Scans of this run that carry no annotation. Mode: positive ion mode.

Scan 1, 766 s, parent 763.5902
> 33 %:
763.590	759.586	760.586	500.393	538.331
8–33 %:
650.461	761.516	236.149	604.449	760.520	497.365	651.457	306.133	260.128

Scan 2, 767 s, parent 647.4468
> 33 %:
647.450
8–33 %:
535.323	211.060	190.123	286.144	193.049	536.330	322.165	229.073
≤ 8 %:
424.198	423.199	645.490	347.173	587.434

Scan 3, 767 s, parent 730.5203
> 33 %:
730.519	279.087	297.096	233.083	728.513	726.619	727.512
8–33 %:
251.092	294.134	477.315	261.076	417.303	673.460	727.635

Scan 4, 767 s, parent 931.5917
> 33 %:
931.590	929.643	928.675
8–33 %:
653.300	565.239	870.627	869.617	593.276	594.275	607.262	503.243	872.592	563.387	566.291

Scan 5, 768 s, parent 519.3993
> 33 %:
519.402
8–33 %:
517.366	237.154	517.486

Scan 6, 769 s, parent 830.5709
> 33 %:
830.576	828.560
8–33 %:
295.119	334.165	768.539	770.550	306.169	374.160	277.109	719.473	259.096	771.553	769.556	546.296

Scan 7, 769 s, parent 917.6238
> 33 %:
917.627	915.604	591.261
8–33 %:
351.108	914.599	577.282	857.607	914.668	305.100	592.260	637.300	293.171	859.631	559.241

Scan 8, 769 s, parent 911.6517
> 33 %:
591.261	911.656	637.301	293.173	592.261
8–33 %:
531.238	857.618	418.192	333.097	577.282	559.232	572.385	361.180	351.110

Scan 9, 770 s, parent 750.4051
> 33 %:
709.382	711.380	710.384
8–33 %:
712.383
≤ 8 %:
713.382	693.350

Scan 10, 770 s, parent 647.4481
> 33 %:
647.451
8–33 %:
535.324
≤ 8 %:
536.329	537.338	423.201	645.488	424.198	347.176	405.191	425.212	591.384	538.335	213.076	167.066

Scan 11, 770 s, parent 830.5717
> 33 %:
830.576
8–33 %:
828.555	770.551	295.116	719.469	768.535	334.164	771.561	277.106	288.161
≤ 8 %:
720.471	710.529	296.119	659.435

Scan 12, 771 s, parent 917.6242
> 33 %:
917.628	915.601	591.260	351.107
8–33 %:
559.235	592.266	333.098	531.237	857.601	577.276	361.164	293.170	869.537	914.594

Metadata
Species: Cyanobacteria
Acquired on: maXis
Preparation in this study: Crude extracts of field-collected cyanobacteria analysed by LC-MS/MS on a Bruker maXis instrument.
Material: field-collected marine cyanobacteria crude extract
Method: maXis LC-MS/MS
Study: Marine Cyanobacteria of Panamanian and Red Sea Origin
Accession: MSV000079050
